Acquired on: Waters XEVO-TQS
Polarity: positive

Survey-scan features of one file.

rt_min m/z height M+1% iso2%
8.07 252.077 1.3e8 - -
8.07 251.501 1.3e8 - -
8.07 252.141 1.3e8 - -
8.07 253.741 9.1e7 - -
8.11 251.629 1.3e8 - -
8.11 251.885 1.3e8 - -
8.11 251.565 1.3e8 - -
8.11 253.869 1.0e8 - -
8.14 359.547 1.3e8 - -
8.17 146.655 1.3e8 - -
8.21 359.867 1.3e8 - -
8.21 359.931 1.3e8 - -
8.21 359.995 1.3e8 - -
8.21 359.611 1.3e8 - -
8.21 359.739 1.3e8 - -
8.21 361.339 1.3e8 - -
8.21 360.187 1.3e8 - -
8.24 358.202 1.3e8 - -
8.28 360.123 1.3e8 - -
8.31 360.059 1.3e8 - -
8.34 535.377 1.3e8 - -
8.34 535.313 1.3e8 - -
8.38 469.193 1.3e8 - -
8.38 469.257 1.3e8 - -
8.38 469.129 1.3e8 - -
8.38 469.065 1.3e8 - -
8.38 469.321 1.3e8 - -
8.41 744.236 1.3e8 - -
8.41 744.172 1.3e8 - -
8.41 744.108 1.3e8 - -
8.41 744.044 1.3e8 - -
8.41 743.980 1.3e8 - -
8.41 743.916 1.3e8 - -
8.41 743.852 1.3e8 - -
8.41 743.788 1.3e8 - -
8.41 744.428 1.3e8 - -
8.41 787.890 1.3e8 - -
8.41 787.826 1.3e8 - -
8.41 787.954 1.3e8 - -
8.41 788.018 1.3e8 - -
8.41 788.466 1.3e8 - -
8.41 788.402 1.3e8 - -
8.41 788.338 1.3e8 - -
8.41 788.274 1.3e8 - -
8.41 788.210 1.3e8 - -
8.41 788.146 1.3e8 - -
8.41 788.082 1.3e8 - -
8.41 832.184 1.3e8 - -
8.41 832.248 1.3e8 - -
8.41 832.312 1.3e8 - -
8.41 832.056 1.3e8 - -
8.41 832.120 1.3e8 - -
8.41 700.007 1.3e8 - -
8.41 700.263 1.3e8 - -
8.41 831.928 1.2e8 - -
8.41 700.327 1.2e8 - -
8.41 832.376 1.2e8 - -
8.41 831.992 1.2e8 - -
8.41 832.440 1.1e8 - -
8.41 831.864 1.1e8 - -
8.41 699.879 1.1e8 - -
8.41 699.815 1.1e8 - -
8.41 832.504 1.0e8 - -
8.41 831.800 9.5e7 - -
8.41 699.751 9.2e7 - -
8.45 358.202 1.3e8 - -
8.45 656.161 1.3e8 - -
8.45 656.417 1.3e8 - -
8.45 656.353 1.3e8 - -
8.45 656.289 1.3e8 - -
8.45 656.033 1.3e8 - -
8.45 656.097 1.3e8 - -
8.45 656.225 1.3e8 - -
8.45 656.545 1.3e8 - -
8.45 612.187 1.3e8 - -
8.45 656.801 1.3e8 - -
8.45 656.865 1.3e8 - -
8.45 656.673 1.3e8 - -
8.45 656.737 1.3e8 - -
8.45 655.969 1.3e8 - -
8.45 656.609 1.3e8 - -
8.45 612.123 1.3e8 - -
8.45 611.995 1.3e8 - -
8.45 612.059 1.3e8 - -
8.45 700.071 1.3e8 - -
8.45 700.199 1.3e8 - -
8.45 612.251 1.3e8 - -
8.45 655.841 1.3e8 - -
8.45 655.905 1.3e8 - -
8.45 612.315 1.3e8 - -
8.45 655.777 1.3e8 - -
8.45 656.929 1.3e8 - -
8.45 611.931 1.3e8 - -
8.45 700.135 1.2e8 - -
8.45 611.867 1.2e8 - -
8.45 655.713 1.2e8 - -
8.45 656.993 1.2e8 - -
8.45 699.943 1.2e8 - -
8.45 611.803 1.2e8 - -
8.45 657.057 1.1e8 - -
8.45 611.739 1.1e8 - -
8.45 657.121 1.0e8 - -
8.45 657.185 9.4e7 - -
8.45 657.249 9.0e7 - -
8.51 536.081 1.1e8 - -
8.58 656.481 1.3e8 - -
8.68 654.369 1.1e8 - -
8.75 658.913 1.2e8 - -
8.75 658.849 1.2e8 - -
8.75 658.785 9.9e7 - -
8.79 549.843 1.3e8 - -
8.79 549.715 1.3e8 - -
8.79 549.651 1.3e8 - -
8.79 549.587 1.3e8 - -
8.79 549.523 1.3e8 - -
8.79 549.459 1.3e8 - -
8.79 549.395 1.3e8 - -
8.79 549.331 1.3e8 - -
8.79 549.267 1.3e8 - -
8.79 549.203 1.3e8 - -
8.79 549.139 1.3e8 - -
8.79 549.075 1.3e8 - -
8.79 548.947 1.3e8 - -
8.79 548.883 1.3e8 - -
8.79 548.819 1.3e8 - -
8.79 548.755 1.3e8 - -
8.79 549.011 1.3e8 - -
8.82 527.312 1.3e8 - -
8.82 527.120 1.3e8 - -
8.85 551.827 1.3e8 - -
8.85 595.865 1.3e8 - -
8.85 551.891 1.3e8 - -
8.85 595.801 1.3e8 - -
8.85 551.956 1.3e8 - -
8.85 595.737 1.3e8 - -
8.85 728.426 1.3e8 - -
8.85 727.978 1.3e8 - -
8.85 684.197 1.3e8 - -
8.85 684.133 1.3e8 - -
8.85 684.069 1.3e8 - -
8.85 684.005 1.3e8 - -
8.85 683.941 1.3e8 - -
8.85 683.877 1.3e8 - -
8.85 683.813 1.3e8 - -
8.85 683.749 1.3e8 - -
8.85 684.261 1.3e8 - -
8.85 727.914 1.3e8 - -
8.85 684.325 1.3e8 - -
8.85 684.517 1.3e8 - -
8.85 684.453 1.3e8 - -
8.85 684.389 1.3e8 - -
8.85 551.763 1.3e8 - -
8.85 595.673 1.2e8 - -
8.85 551.699 1.2e8 - -
8.85 551.635 9.0e7 - -
9.06 145.119 1.3e8 - -
9.09 565.205 9.7e7 - -
9.09 565.269 9.7e7 - -
9.09 565.333 9.6e7 - -
9.09 565.013 9.2e7 - -
9.09 565.141 8.9e7 - -
9.19 359.355 1.3e8 - -
9.23 145.183 1.3e8 - -
9.23 144.479 1.3e8 - -
9.23 361.275 1.3e8 - -
9.23 359.483 1.3e8 - -
9.26 144.415 1.3e8 - -
9.33 146.911 1.3e8 - -
9.33 146.975 1.3e8 - -
9.33 147.039 1.3e8 - -
9.33 146.655 1.3e8 - -
9.33 146.719 1.3e8 - -
9.33 146.783 1.3e8 - -
9.33 146.847 1.3e8 - -
9.36 144.351 1.3e8 - -
9.36 146.399 1.3e8 - -
9.36 146.463 1.3e8 - -
9.36 145.247 1.3e8 - -
9.36 146.527 1.3e8 - -
9.36 147.103 1.3e8 - -
9.36 147.167 1.3e8 - -
9.36 147.231 1.3e8 - -
9.36 146.591 1.3e8 - -
9.36 147.295 1.2e8 - -
9.36 146.335 1.2e8 - -
9.36 183.012 1.1e8 - -
9.36 182.756 1.1e8 - -
9.36 182.820 1.1e8 - -
9.36 182.884 1.0e8 - -
9.36 182.628 1.0e8 - -
9.36 182.948 1.0e8 - -
9.36 182.564 9.4e7 - -
9.36 183.140 9.3e7 - -
9.36 141.854 9.0e7 - -
9.36 141.790 9.0e7 - -
9.36 145.375 9.0e7 - -
9.36 141.982 8.9e7 - -
9.40 145.311 1.3e8 - -
9.40 182.692 1.0e8 - -
9.40 183.076 9.5e7 - -
